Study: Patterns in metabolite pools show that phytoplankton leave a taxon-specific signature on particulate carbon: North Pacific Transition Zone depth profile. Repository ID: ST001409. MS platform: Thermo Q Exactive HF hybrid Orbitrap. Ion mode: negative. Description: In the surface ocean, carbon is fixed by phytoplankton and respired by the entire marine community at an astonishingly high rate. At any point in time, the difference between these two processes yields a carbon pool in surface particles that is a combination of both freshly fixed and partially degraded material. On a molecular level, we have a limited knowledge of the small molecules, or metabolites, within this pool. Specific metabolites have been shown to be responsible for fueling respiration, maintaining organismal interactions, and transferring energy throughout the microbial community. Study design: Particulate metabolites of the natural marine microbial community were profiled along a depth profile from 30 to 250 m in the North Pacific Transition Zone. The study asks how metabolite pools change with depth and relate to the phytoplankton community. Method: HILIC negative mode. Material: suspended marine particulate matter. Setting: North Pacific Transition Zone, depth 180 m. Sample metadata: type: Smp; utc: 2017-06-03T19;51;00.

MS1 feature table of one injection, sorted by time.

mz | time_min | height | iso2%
195.811 | 9.54 | 1.8e5 | -
199.805 | 9.54 | 1.3e5 | -
249.971 | 9.54 | 1.3e5 | -
135.029 | 9.54 | 1.1e5 | -
82.040 | 9.56 | 1.9e5 | -
163.062 | 9.56 | 1.6e5 | -
82.029 | 9.56 | 1.4e5 | -
120.056 | 9.57 | 2.2e5 | -
173.828 | 9.57 | 2.0e5 | -
61.010 | 9.57 | 1.8e5 | -
145.051 | 9.59 | 3.4e5 | -
118.040 | 9.59 | 2.4e5 | -
148.051 | 9.59 | 2.2e5 | -
130.040 | 9.59 | 2.0e5 | -
103.998 | 9.59 | 1.9e5 | -
157.051 | 9.59 | 1.9e5 | -
133.051 | 9.59 | 1.5e5 | -
121.051 | 9.59 | 1.4e5 | -
124.051 | 9.59 | 1.4e5 | -
122.035 | 9.59 | 1.3e5 | -
110.035 | 9.59 | 1.1e5 | -
170.996 | 9.60 | 3.0e5 | -
140.071 | 9.60 | 1.8e5 | -
217.030 | 9.60 | 1.1e5 | -
150.067 | 9.60 | 1.1e5 | -
160.842 | 9.60 | 7.5e4 | -
215.033 | 9.62 | 2.6e5 | -
112.998 | 9.62 | 1.2e5 | -
158.008 | 9.62 | 6.1e4 | -
140.872 | 9.63 | 9.8e4 | -
138.875 | 9.65 | 3.7e5 | -
417.181 | 9.65 | 1.0e5 | -
95.979 | 9.65 | 9.1e4 | -
304.017 | 9.66 | 2.5e5 | -
165.019 | 9.66 | 2.0e5 | -
135.894 | 9.66 | 1.7e5 | -
210.932 | 9.66 | 1.7e5 | -
162.842 | 9.66 | 1.1e5 | -
138.019 | 9.68 | 1.2e5 | -
130.957 | 9.68 | 1.1e5 | -
61.027 | 9.69 | 2.2e5 | -
169.098 | 9.69 | 1.7e5 | -
226.054 | 9.69 | 6.4e4 | -
136.891 | 9.71 | 3.2e5 | -
136.877 | 9.71 | 2.4e5 | -
306.014 | 9.71 | 1.9e5 | -
164.839 | 9.71 | 1.0e5 | -
139.006 | 9.71 | 8.2e4 | -
163.062 | 9.71 | 7.7e4 | -
60.948 | 9.72 | 2.6e5 | -
111.019 | 9.72 | 1.0e5 | -
173.045 | 9.72 | 9.0e4 | -
286.912 | 9.72 | 8.6e4 | -
208.935 | 9.74 | 1.9e5 | -
187.061 | 9.77 | 8.3e4 | -
165.040 | 9.77 | 5.4e4 | -
363.973 | 9.77 | 5.0e4 | -
138.859 | 9.78 | 1.9e5 | -
227.564 | 9.78 | 1.4e5 | -
96.921 | 9.80 | 1.6e5 | -
249.058 | 9.80 | 1.1e5 | -
457.146 | 9.80 | 1.1e5 | -
196.801 | 9.80 | 1.0e5 | -
171.139 | 9.81 | 9.0e4 | -
361.975 | 9.81 | 6.9e4 | -
194.804 | 9.83 | 1.6e5 | -
133.995 | 9.83 | 7.7e4 | -
114.019 | 9.83 | 6.3e4 | -
61.004 | 9.85 | 1.3e5 | -
132.056 | 9.86 | 4.4e5 | -
145.051 | 9.86 | 4.1e5 | -
131.036 | 9.86 | 2.2e5 | -
171.067 | 9.86 | 1.8e5 | -
121.051 | 9.86 | 1.5e5 | -
133.051 | 9.86 | 1.4e5 | -
98.024 | 9.86 | 9.2e4 | -
197.068 | 9.89 | 8.0e4 | -
227.561 | 9.91 | 1.2e5 | -
137.940 | 9.91 | 5.3e4 | -
116.928 | 9.94 | 5.5e4 | -
64.000 | 9.95 | 8.5e4 | -
157.015 | 9.95 | 6.2e4 | -
152.995 | 9.97 | 5.0e4 | -
61.036 | 9.98 | 1.0e5 | -
81.045 | 9.98 | 6.9e4 | -
244.083 | 10.00 | 6.2e4 | -
113.023 | 10.00 | 4.8e4 | -
107.035 | 10.02 | 4.4e5 | -
132.056 | 10.02 | 3.8e5 | -
145.051 | 10.02 | 3.0e5 | -
131.036 | 10.02 | 1.9e5 | -
130.040 | 10.02 | 1.8e5 | -
136.051 | 10.02 | 1.7e5 | -
110.035 | 10.02 | 1.3e5 | -
122.035 | 10.02 | 1.3e5 | -
118.040 | 10.02 | 1.3e5 | -
186.078 | 10.02 | 1.2e5 | -
82.040 | 10.02 | 1.1e5 | -
107.024 | 10.02 | 1.1e5 | -
159.067 | 10.02 | 9.6e4 | -
95.024 | 10.02 | 8.6e4 | -
147.067 | 10.02 | 8.3e4 | -
192.806 | 10.02 | 8.3e4 | -
105.045 | 10.02 | 7.4e4 | -
172.028 | 10.02 | 6.7e4 | -
86.024 | 10.02 | 6.5e4 | -
173.046 | 10.02 | 6.0e4 | -
139.006 | 10.02 | 5.6e4 | -
121.040 | 10.02 | 4.6e4 | -
177.078 | 10.02 | 4.0e4 | -
163.062 | 10.03 | 1.5e5 | -
249.058 | 10.03 | 1.1e5 | -
150.067 | 10.03 | 8.8e4 | -
175.062 | 10.03 | 7.2e4 | -
125.035 | 10.03 | 6.3e4 | -
128.891 | 10.03 | 4.3e4 | -
76.969 | 10.03 | 4.3e4 | -
219.046 | 10.05 | 6.2e4 | -
61.003 | 10.08 | 1.9e5 | -
137.035 | 10.08 | 4.4e4 | -
108.937 | 10.08 | 3.8e4 | -
60.983 | 10.09 | 3.4e5 | -
217.048 | 10.09 | 1.9e5 | -
60.974 | 10.09 | 6.4e4 | -
100.970 | 10.11 | 1.3e5 | -
257.940 | 10.11 | 3.7e4 | -
97.972 | 10.12 | 4.9e5 | -
99.969 | 10.12 | 2.1e5 | -
96.921 | 10.12 | 1.2e5 | -
127.050 | 10.12 | 1.1e5 | -
96.986 | 10.12 | 5.3e4 | -
119.034 | 10.12 | 3.2e4 | -
187.097 | 10.14 | 7.2e4 | -
319.242 | 10.14 | 4.2e4 | -
226.054 | 10.14 | 3.6e4 | -
60.870 | 10.15 | 1.8e5 | -
60.980 | 10.15 | 4.5e4 | -
98.973 | 10.17 | 3.5e5 | -
140.071 | 10.17 | 4.5e4 | -
100.960 | 10.17 | 3.2e4 | -
60.967 | 10.18 | 3.4e5 | -
61.017 | 10.18 | 1.6e5 | -
60.957 | 10.18 | 8.6e4 | -
155.001 | 10.22 | 3.4e5 | -
60.975 | 10.22 | 4.7e4 | -
199.170 | 10.23 | 3.6e4 | -
120.056 | 10.25 | 1.3e5 | -
131.036 | 10.25 | 1.2e5 | -
65.997 | 10.25 | 1.2e5 | -
125.035 | 10.25 | 9.1e4 | -
82.040 | 10.25 | 5.5e4 | -
247.061 | 10.26 | 2.6e5 | -
65.013 | 10.26 | 1.5e5 | -
134.035 | 10.26 | 1.4e5 | -
68.013 | 10.26 | 1.3e5 | -
115.076 | 10.26 | 1.3e5 | -
93.008 | 10.26 | 1.2e5 | -
110.035 | 10.26 | 1.1e5 | -
61.027 | 10.26 | 1.0e5 | -
227.561 | 10.26 | 8.7e4 | -
111.019 | 10.26 | 8.1e4 | -
175.062 | 10.26 | 6.7e4 | -
81.045 | 10.26 | 4.1e4 | -
233.155 | 10.28 | 4.1e4 | -
114.935 | 10.29 | 4.8e5 | -
126.903 | 10.29 | 1.2e5 | -
244.083 | 10.29 | 5.7e4 | -
158.911 | 10.29 | 3.3e4 | -
61.017 | 10.31 | 6.5e4 | -
215.056 | 10.31 | 3.6e4 | -
198.060 | 10.32 | 4.0e4 | -
173.046 | 10.34 | 2.2e4 | -
60.983 | 10.36 | 2.1e5 | -
96.951 | 10.36 | 5.4e4 | -
250.050 | 10.37 | 8.0e4 | -
128.900 | 10.37 | 7.0e4 | -
360.978 | 10.37 | 2.1e4 | -
97.215 | 10.39 | 5.0e4 | -
96.724 | 10.39 | 4.6e4 | -
107.043 | 10.40 | 7.9e4 | -
110.898 | 10.40 | 2.4e4 | -
123.056 | 10.40 | 2.2e4 | -
143.034 | 10.42 | 4.5e4 | -
61.010 | 10.42 | 2.2e4 | -
80.974 | 10.43 | 3.0e5 | -
184.007 | 10.43 | 9.6e4 | -
96.921 | 10.43 | 9.4e4 | -
65.013 | 10.43 | 5.1e4 | -
82.040 | 10.43 | 4.7e4 | -
66.009 | 10.43 | 4.0e4 | -
60.979 | 10.43 | 3.1e4 | -
82.029 | 10.43 | 3.0e4 | -
97.018 | 10.43 | 2.7e4 | -
95.985 | 10.43 | 2.2e4 | -
150.067 | 10.45 | 3.5e4 | -
344.980 | 10.45 | 2.6e4 | -
187.061 | 10.46 | 3.1e4 | -
126.935 | 10.48 | 8.0e4 | -
97.975 | 10.48 | 2.2e4 | -
79.956 | 10.48 | 2.0e4 | -
82.971 | 10.49 | 1.5e5 | -
131.036 | 10.49 | 1.2e5 | -
147.067 | 10.49 | 7.3e4 | -
136.051 | 10.49 | 6.1e4 | -
90.009 | 10.49 | 4.8e4 | -
110.035 | 10.49 | 4.3e4 | -
108.019 | 10.49 | 3.7e4 | -
189.078 | 10.49 | 3.6e4 | -
149.046 | 10.49 | 3.2e4 | -
105.045 | 10.49 | 3.0e4 | -
121.040 | 10.49 | 2.5e4 | -
160.841 | 10.51 | 1.2e5 | -
80.024 | 10.51 | 2.5e4 | -
61.002 | 10.54 | 5.1e4 | -
172.028 | 10.54 | 3.8e4 | -
257.940 | 10.54 | 2.7e4 | -
98.948 | 10.54 | 2.2e4 | -
160.911 | 10.54 | 2.1e4 | -
69.008 | 10.54 | 2.0e4 | -
105.018 | 10.56 | 2.7e4 | -
113.023 | 10.56 | 2.5e4 | -
467.983 | 10.57 | 2.1e4 | -
200.931 | 10.59 | 2.7e4 | -
60.983 | 10.62 | 8.6e4 | -
137.024 | 10.62 | 1.9e4 | -
144.991 | 10.65 | 2.7e4 | -
150.001 | 10.65 | 2.6e4 | -
131.998 | 10.65 | 2.2e4 | -
137.891 | 10.65 | 1.5e4 | -
168.030 | 10.68 | 1.8e4 | -
319.242 | 10.70 | 3.9e4 | -
458.997 | 10.71 | 1.1e5 | -
167.013 | 10.71 | 3.5e4 | -
222.897 | 10.71 | 1.3e4 | -
95.985 | 10.73 | 2.6e4 | -
60.870 | 10.73 | 2.6e4 | -
176.952 | 10.74 | 1.3e5 | -
88.987 | 10.74 | 1.5e4 | -
160.028 | 10.76 | 2.7e4 | -
625.995 | 10.78 | 1.1e5 | -
126.903 | 10.78 | 6.5e4 | -
129.055 | 10.78 | 2.4e4 | -
628.990 | 10.78 | 2.1e4 | -
677.999 | 10.79 | 7.6e4 | -
676.002 | 10.79 | 5.7e4 | -
229.956 | 10.79 | 4.5e4 | -
674.006 | 10.79 | 2.1e4 | -
299.986 | 10.81 | 3.5e5 | -
127.896 | 10.81 | 1.2e5 | -
543.494 | 10.81 | 9.9e4 | -
759.502 | 10.81 | 4.7e4 | -
462.491 | 10.81 | 3.2e4 | -
754.509 | 10.81 | 3.1e4 | -
331.979 | 10.81 | 2.8e4 | -
198.970 | 10.81 | 2.5e4 | -
355.486 | 10.81 | 2.5e4 | -
436.989 | 10.81 | 2.2e4 | -
284.957 | 10.81 | 1.8e4 | -
235.947 | 10.81 | 1.6e4 | -
178.949 | 10.82 | 1.4e5 | -
99.925 | 10.82 | 3.3e4 | -
201.967 | 10.82 | 3.2e4 | -
334.476 | 10.82 | 2.2e4 | -
415.978 | 10.82 | 1.8e4 | -
125.899 | 10.84 | 2.7e5 | -
305.977 | 10.84 | 2.6e5 | -
435.490 | 10.84 | 1.9e5 | -
252.974 | 10.84 | 1.7e5 | -
599.493 | 10.84 | 1.5e5 | -
518.989 | 10.84 | 9.2e4 | -
626.993 | 10.84 | 9.1e4 | -
459.995 | 10.84 | 7.0e4 | -
231.953 | 10.84 | 6.5e4 | -
360.978 | 10.84 | 5.9e4 | -
307.975 | 10.84 | 5.8e4 | -
620.003 | 10.84 | 5.6e4 | -
842.001 | 10.84 | 4.7e4 | -
573.990 | 10.84 | 3.7e4 | -
540.499 | 10.84 | 3.4e4 | -
597.995 | 10.84 | 2.3e4 | -
647.504 | 10.84 | 1.7e4 | -
199.970 | 10.85 | 3.7e5 | -
623.998 | 10.85 | 2.0e5 | -
381.488 | 10.85 | 2.0e5 | -
622.999 | 10.85 | 1.9e5 | -
597.496 | 10.85 | 1.8e5 | -
624.996 | 10.85 | 1.7e5 | -
622.001 | 10.85 | 1.5e5 | -
598.494 | 10.85 | 1.5e5 | -
352.990 | 10.85 | 1.3e5 | -
487.495 | 10.85 | 1.1e5 | -
570.994 | 10.85 | 1.1e5 | -
783.008 | 10.85 | 1.1e5 | -
594.500 | 10.85 | 1.1e5 | -
544.492 | 10.85 | 9.8e4 | -
567.998 | 10.85 | 7.8e4 | -
541.497 | 10.85 | 7.0e4 | -
405.993 | 10.85 | 6.7e4 | -
834.014 | 10.85 | 6.7e4 | -
786.003 | 10.85 | 6.0e4 | -
834.679 | 10.85 | 5.9e4 | -
593.502 | 10.85 | 5.8e4 | -
804.003 | 10.85 | 5.7e4 | -
386.481 | 10.85 | 5.7e4 | -
468.982 | 10.85 | 5.7e4 | -
758.503 | 10.85 | 5.5e4 | -
729.006 | 10.85 | 5.3e4 | -
755.507 | 10.85 | 4.6e4 | -
702.504 | 10.85 | 4.2e4 | -
546.490 | 10.85 | 4.2e4 | -
486.496 | 10.85 | 4.2e4 | -
838.340 | 10.85 | 4.2e4 | -
649.502 | 10.85 | 3.9e4 | -
567.000 | 10.85 | 3.7e4 | -
652.495 | 10.85 | 3.2e4 | -
679.997 | 10.85 | 3.1e4 | -
836.344 | 10.85 | 3.1e4 | -
440.483 | 10.85 | 2.8e4 | -
489.991 | 10.85 | 2.4e4 | -
787.999 | 10.85 | 2.4e4 | -
596.996 | 10.85 | 2.4e4 | -
273.485 | 10.85 | 2.0e4 | -
116.922 | 10.85 | 1.8e4 | -
625.495 | 10.85 | 1.7e4 | -
70.791 | 10.85 | 1.5e4 | -
463.989 | 10.87 | 3.0e5 | -
407.990 | 10.87 | 2.8e5 | -
488.494 | 10.87 | 1.9e5 | -
542.496 | 10.87 | 1.1e5 | -
571.993 | 10.87 | 6.9e4 | -
406.991 | 10.87 | 5.6e4 | -
277.478 | 10.87 | 5.0e4 | -
463.490 | 10.87 | 2.4e4 | -
70.934 | 10.87 | 2.3e4 | -
327.486 | 10.89 | 4.1e5 | -
357.982 | 10.89 | 3.6e5 | -
489.492 | 10.89 | 2.5e5 | -
382.487 | 10.89 | 2.4e5 | -
353.988 | 10.89 | 2.2e5 | -
326.488 | 10.89 | 1.0e5 | -
276.480 | 10.89 | 7.5e4 | -
304.978 | 10.89 | 6.1e4 | -
433.493 | 10.89 | 5.8e4 | -
132.954 | 10.89 | 4.8e4 | -
425.658 | 10.89 | 4.5e4 | -
800.010 | 10.89 | 4.2e4 | -
781.677 | 10.89 | 4.1e4 | -
330.981 | 10.89 | 3.2e4 | -
141.972 | 10.89 | 3.1e4 | -
770.000 | 10.89 | 3.0e4 | -
379.491 | 10.89 | 2.9e4 | -
483.987 | 10.89 | 2.7e4 | -
327.985 | 10.89 | 2.4e4 | -
624.496 | 10.89 | 2.2e4 | -
783.340 | 10.89 | 2.2e4 | -
381.987 | 10.89 | 1.6e4 | -
354.487 | 10.89 | 1.5e4 | -
71.099 | 10.89 | 1.5e4 | -
838.008 | 10.90 | 2.7e5 | -
785.005 | 10.90 | 1.3e5 | -
835.346 | 10.90 | 1.1e5 | -
730.004 | 10.90 | 9.2e4 | -
479.993 | 10.90 | 8.9e4 | -
380.490 | 10.90 | 8.8e4 | -
642.332 | 10.90 | 8.3e4 | -
692.006 | 10.90 | 8.3e4 | -
767.337 | 10.90 | 7.4e4 | -
765.339 | 10.90 | 7.1e4 | -
764.674 | 10.90 | 6.9e4 | -
698.663 | 10.90 | 6.9e4 | -
493.486 | 10.90 | 6.8e4 | -
479.327 | 10.90 | 6.2e4 | -
661.330 | 10.90 | 6.1e4 | -
696.998 | 10.90 | 5.8e4 | -
841.003 | 10.90 | 5.6e4 | -
412.982 | 10.90 | 5.6e4 | -
606.995 | 10.90 | 5.5e4 | -
728.007 | 10.90 | 5.4e4 | -
604.999 | 10.90 | 4.9e4 | -
409.322 | 10.90 | 4.8e4 | -
588.662 | 10.90 | 4.7e4 | -
768.668 | 10.90 | 4.3e4 | -
841.336 | 10.90 | 4.1e4 | -
464.322 | 10.90 | 4.1e4 | -
467.983 | 10.90 | 3.7e4 | -
129.940 | 10.90 | 3.5e4 | -
465.653 | 10.90 | 3.5e4 | -
674.338 | 10.90 | 3.5e4 | -
748.338 | 10.90 | 3.5e4 | -
534.992 | 10.90 | 3.3e4 | -
733.998 | 10.90 | 3.2e4 | -
549.332 | 10.90 | 3.1e4 | -
818.344 | 10.90 | 3.0e4 | -
639.004 | 10.90 | 3.0e4 | -
210.932 | 10.90 | 2.9e4 | -
608.328 | 10.90 | 2.9e4 | -
533.662 | 10.90 | 2.9e4 | -
734.664 | 10.90 | 2.8e4 | -
286.912 | 10.90 | 2.8e4 | -
534.327 | 10.90 | 2.8e4 | -
